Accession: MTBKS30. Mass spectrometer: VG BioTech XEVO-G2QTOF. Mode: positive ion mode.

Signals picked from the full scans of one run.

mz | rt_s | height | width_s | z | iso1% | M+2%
483.201 | 260 | 7.3e2 | 1 | 1 | 47 | -
656.173 | 260 | 7.7e2 | 2 | - | - | -
207.138 | 260 | 6.6e2 | 1 | 1 | 13 | -
638.170 | 260 | 5.3e2 | 1 | - | - | -
666.224 | 260 | 4.9e2 | 2 | 1 | 42 | 20
236.143 | 260 | 6.5e2 | 1 | - | - | -
511.208 | 260 | 6.4e2 | 1 | - | - | -
130.965 | 260 | 3.8e2 | 4 | - | - | -
533.199 | 260 | 3.8e2 | 1 | - | - | -
638.160 | 261 | 4.4e2 | 1 | - | - | -
595.186 | 261 | 3.7e2 | 2 | - | - | -
372.201 | 261 | 3.7e2 | 1 | - | - | -
484.198 | 261 | 4.3e2 | 1 | - | - | -
134.104 | 261 | 5.2e2 | 1 | - | - | -
511.195 | 261 | 6.3e2 | 3 | - | - | -
533.209 | 261 | 4.5e2 | 1 | 1 | 37 | -
655.150 | 261 | 4.2e2 | 1 | - | - | -
121.101 | 261 | 3.6e2 | 1 | - | - | -
533.196 | 261 | 5.0e2 | 1 | - | - | -
416.265 | 261 | 1.1e3 | 3 | - | - | -
149.132 | 262 | 8.7e2 | 3 | 1 | 17 | -
424.117 | 262 | 5.9e2 | 2 | - | - | -
163.148 | 262 | 4.5e2 | 3 | - | - | -
135.080 | 262 | 4.3e2 | 2 | - | - | -
424.124 | 262 | 4.5e2 | 1 | - | - | -
173.132 | 262 | 6.2e2 | 2 | - | - | -
173.135 | 263 | 5.2e2 | 1 | - | - | -
141.091 | 263 | 5.2e2 | 2 | - | - | -
652.232 | 263 | 4.1e2 | 1 | - | - | -
303.052 | 263 | 3.7e2 | 3 | - | - | -
288.061 | 263 | 6.9e2 | 1 | - | - | -
372.212 | 263 | 5.4e2 | 2 | - | - | -
705.234 | 263 | 4.1e2 | 2 | - | - | -
416.260 | 263 | 6.0e2 | 3 | - | - | -
130.966 | 264 | 4.6e2 | 3 | - | - | -
606.254 | 264 | 4.2e2 | 1 | - | - | -
163.036 | 264 | 5.5e2 | 1 | - | - | -
606.260 | 264 | 8.6e2 | 1 | - | - | -
163.042 | 264 | 3.9e2 | 1 | - | - | -
595.169 | 264 | 4.2e2 | 2 | - | - | -
303.048 | 264 | 3.6e2 | 1 | - | - | -
479.127 | 265 | 6.5e2 | 1 | - | - | -
318.071 | 265 | 3.8e2 | 3 | - | - | -
787.208 | 265 | 4.0e2 | 2 | - | - | -
128.950 | 265 | 3.8e2 | 2 | - | - | -
448.219 | 265 | 5.4e2 | 3 | - | - | -
469.148 | 265 | 1.0e3 | 3 | - | - | -
787.219 | 265 | 4.8e2 | 1 | - | - | -
112.018 | 265 | 3.8e2 | 4 | - | - | -
375.238 | 265 | 8.2e2 | 3 | 1 | 23 | -
606.271 | 265 | 4.5e2 | 1 | - | - | -
604.258 | 265 | 4.0e2 | 2 | - | - | -
651.219 | 266 | 9.3e2 | 3 | - | - | -
479.113 | 266 | 9.2e2 | 1 | - | - | -
1018.396 | 266 | 6.3e2 | 1 | 1 | 58 | -
158.002 | 266 | 4.6e2 | 5 | - | - | -
416.265 | 266 | 6.8e2 | 2 | - | - | -
1019.429 | 266 | 6.1e2 | 1 | - | - | -
151.112 | 266 | 4.5e2 | 3 | - | - | -
499.194 | 266 | 7.4e2 | 1 | - | - | -
606.261 | 266 | 6.6e2 | 1 | - | - | -
410.168 | 266 | 3.7e2 | 1 | - | - | -
141.090 | 267 | 5.2e2 | 1 | - | - | -
1018.430 | 267 | 4.6e2 | 1 | - | - | -
479.123 | 267 | 8.6e2 | 1 | - | - | -
128.949 | 267 | 3.7e2 | 3 | - | - | -
583.225 | 267 | 5.0e2 | 1 | - | - | -
499.210 | 267 | 3.7e2 | 2 | - | - | -
317.067 | 267 | 7.2e2 | 1 | 1 | 19 | -
499.195 | 267 | 6.7e2 | 2 | - | - | -
253.144 | 267 | 3.8e2 | 1 | - | - | -
479.124 | 267 | 4.9e2 | 1 | - | - | -
610.155 | 267 | 4.5e2 | 1 | - | - | -
584.235 | 268 | 3.7e2 | 1 | - | - | -
835.257 | 268 | 4.1e2 | 1 | - | - | -
565.211 | 268 | 8.3e2 | 2 | - | - | -
110.020 | 268 | 6.0e2 | 2 | - | - | -
163.039 | 268 | 4.6e2 | 2 | - | - | -
535.112 | 268 | 5.0e2 | 2 | - | - | -
651.227 | 268 | 3.7e2 | 1 | - | - | -
611.175 | 268 | 3.6e2 | 1 | - | - | -
149.044 | 269 | 3.8e2 | 3 | - | - | -
130.966 | 269 | 4.7e2 | 4 | - | - | -
650.238 | 269 | 4.1e2 | 1 | - | - | -
583.228 | 270 | 5.7e2 | 1 | - | - | -
637.245 | 270 | 4.9e2 | 1 | - | - | -
163.036 | 270 | 4.0e2 | 1 | - | - | -
835.286 | 270 | 1.1e3 | 2 | - | - | -
678.245 | 270 | 8.5e2 | 3 | - | - | -
594.308 | 271 | 9.3e2 | 1 | - | - | -
631.209 | 271 | 6.4e2 | 1 | 1 | 34 | -
595.314 | 271 | 3.8e2 | 2 | - | - | -
417.257 | 271 | 4.0e2 | 1 | - | - | -
660.249 | 271 | 6.0e2 | 2 | - | - | -
163.147 | 271 | 8.1e2 | 2 | - | - | -
650.221 | 271 | 6.7e2 | 1 | - | - | -
393.191 | 271 | 5.9e2 | 1 | - | - | -
147.117 | 271 | 3.7e2 | 2 | - | - | -
210.156 | 272 | 1.1e3 | 2 | - | - | -
393.187 | 272 | 7.3e2 | 2 | - | - | -
778.255 | 272 | 4.6e2 | 1 | - | - | -
741.402 | 272 | 7.6e2 | 2 | 1 | 49 | 14
372.206 | 272 | 5.9e2 | 1 | - | - | -
638.251 | 272 | 5.6e2 | 1 | - | - | -
372.217 | 272 | 4.8e2 | 1 | - | - | -
135.080 | 272 | 9.6e2 | 3 | 1 | 11 | -
411.166 | 272 | 7.7e2 | 2 | - | - | -
135.114 | 272 | 4.6e2 | 3 | - | - | -
835.278 | 272 | 7.2e2 | 1 | - | - | -
193.156 | 272 | 6.7e2 | 1 | - | - | -
660.259 | 272 | 4.3e2 | 1 | - | - | -
121.100 | 272 | 4.4e2 | 3 | - | - | -
741.418 | 272 | 6.7e2 | 2 | - | - | -
373.217 | 272 | 4.1e2 | 1 | - | - | -
411.178 | 272 | 5.7e2 | 1 | 1 | 24 | -
147.120 | 272 | 5.0e2 | 1 | - | - | -
424.116 | 272 | 8.6e2 | 1 | - | - | -
405.131 | 272 | 6.4e2 | 2 | - | - | -
1020.400 | 272 | 4.4e2 | 2 | 1 | 63 | -
107.085 | 273 | 4.4e2 | 3 | - | - | -
182.982 | 273 | 4.0e2 | 1 | - | - | -
672.212 | 273 | 3.7e2 | 1 | - | - | -
372.216 | 273 | 4.6e2 | 1 | - | - | -
594.317 | 273 | 5.3e2 | 1 | - | - | -
193.151 | 273 | 5.0e2 | 3 | - | - | -
207.137 | 273 | 4.0e2 | 3 | - | - | -
1019.405 | 273 | 1.0e3 | 2 | - | - | -
193.162 | 273 | 5.1e2 | 2 | - | - | -
153.092 | 273 | 4.0e2 | 1 | - | - | -
629.150 | 273 | 3.6e2 | 2 | 1 | 29 | -
637.256 | 273 | 5.8e2 | 1 | - | - | -
410.172 | 273 | 5.8e2 | 1 | - | - | -
778.249 | 274 | 3.7e2 | 2 | - | - | -
465.132 | 274 | 8.1e2 | 2 | - | - | -
465.125 | 274 | 8.2e2 | 3 | - | - | -
636.252 | 274 | 7.5e2 | 1 | - | - | -
112.016 | 274 | 3.9e2 | 1 | - | - | -
535.108 | 274 | 1.1e3 | 3 | - | - | -
416.259 | 274 | 4.7e2 | 1 | - | - | -
211.132 | 274 | 3.8e2 | 1 | - | - | -
301.070 | 275 | 9.0e2 | 3 | 1 | 15 | -
778.262 | 275 | 4.4e2 | 1 | - | - | -
651.220 | 275 | 4.6e2 | 2 | - | - | -
416.265 | 275 | 4.2e2 | 1 | - | - | -
253.142 | 275 | 5.7e2 | 1 | - | - | -
536.104 | 275 | 3.8e2 | 1 | - | - | -
169.977 | 275 | 5.0e2 | 1 | - | - | -
159.064 | 275 | 5.4e2 | 2 | - | - | -
651.232 | 275 | 4.4e2 | 2 | - | - | -
706.236 | 276 | 4.6e2 | 3 | 1 | 36 | -
128.950 | 276 | 4.0e2 | 7 | - | - | -
287.054 | 276 | 4.2e2 | 2 | - | - | -
705.233 | 276 | 8.5e2 | 2 | - | - | -
253.145 | 276 | 3.6e2 | 2 | - | - | -
636.247 | 276 | 3.6e2 | 2 | - | - | -
835.264 | 277 | 5.4e2 | 1 | - | - | -
433.113 | 277 | 5.4e2 | 3 | - | - | -
163.039 | 277 | 5.2e2 | 3 | - | - | -
835.282 | 277 | 7.2e2 | 3 | 1 | 53 | -
565.201 | 277 | 4.7e2 | 2 | 1 | 18 | -
233.116 | 277 | 4.2e2 | 2 | - | - | -
705.239 | 277 | 5.7e2 | 2 | - | - | -
251.128 | 277 | 3.9e2 | 1 | - | - | -
565.215 | 278 | 5.1e2 | 1 | - | - | -
467.242 | 278 | 3.7e2 | 1 | - | - | -
835.288 | 278 | 5.0e2 | 2 | - | - | -
630.206 | 278 | 7.4e2 | 0 | - | - | -
469.147 | 278 | 4.0e2 | 1 | - | - | -
629.148 | 278 | 3.6e2 | 3 | - | - | -
650.240 | 279 | 6.0e2 | 1 | - | - | -
423.105 | 279 | 7.0e2 | 1 | 1 | 30 | -
465.189 | 279 | 6.3e2 | 0 | - | - | -
119.085 | 279 | 7.9e2 | 2 | - | - | -
606.263 | 279 | 3.6e2 | 1 | - | - | -
665.391 | 279 | 3.6e2 | 3 | - | - | -
236.141 | 279 | 4.0e2 | 2 | - | - | -
509.181 | 279 | 3.7e2 | 1 | - | - | -
777.255 | 279 | 6.5e2 | 3 | - | - | -
185.153 | 279 | 4.4e2 | 2 | - | - | -
605.259 | 279 | 8.8e2 | 2 | - | - | -
423.098 | 280 | 5.0e2 | 1 | - | - | -
251.128 | 280 | 4.0e2 | 1 | - | - | -
158.002 | 280 | 4.3e2 | 5 | - | - | -
590.281 | 280 | 4.1e2 | 1 | - | - | -
169.977 | 280 | 4.2e2 | 3 | - | - | -
606.273 | 280 | 5.7e2 | 3 | - | - | -
535.216 | 281 | 5.5e2 | 3 | - | - | -
128.951 | 281 | 5.0e2 | 2 | - | - | -
649.221 | 281 | 6.6e2 | 2 | - | - | -
514.283 | 282 | 5.1e2 | 2 | - | - | -
514.290 | 283 | 5.2e2 | 3 | - | - | -
535.210 | 283 | 3.8e2 | 2 | - | - | -
539.342 | 283 | 4.1e2 | 3 | - | - | -
99.080 | 283 | 3.8e2 | 3 | - | - | -
636.247 | 283 | 7.4e2 | 1 | - | - | -
648.283 | 283 | 3.6e2 | 3 | - | - | -
527.193 | 283 | 8.7e2 | 2 | - | - | -
175.148 | 283 | 5.5e2 | 6 | - | - | -
648.196 | 283 | 3.6e2 | 1 | - | - | -
626.163 | 284 | 4.8e2 | 2 | - | - | -
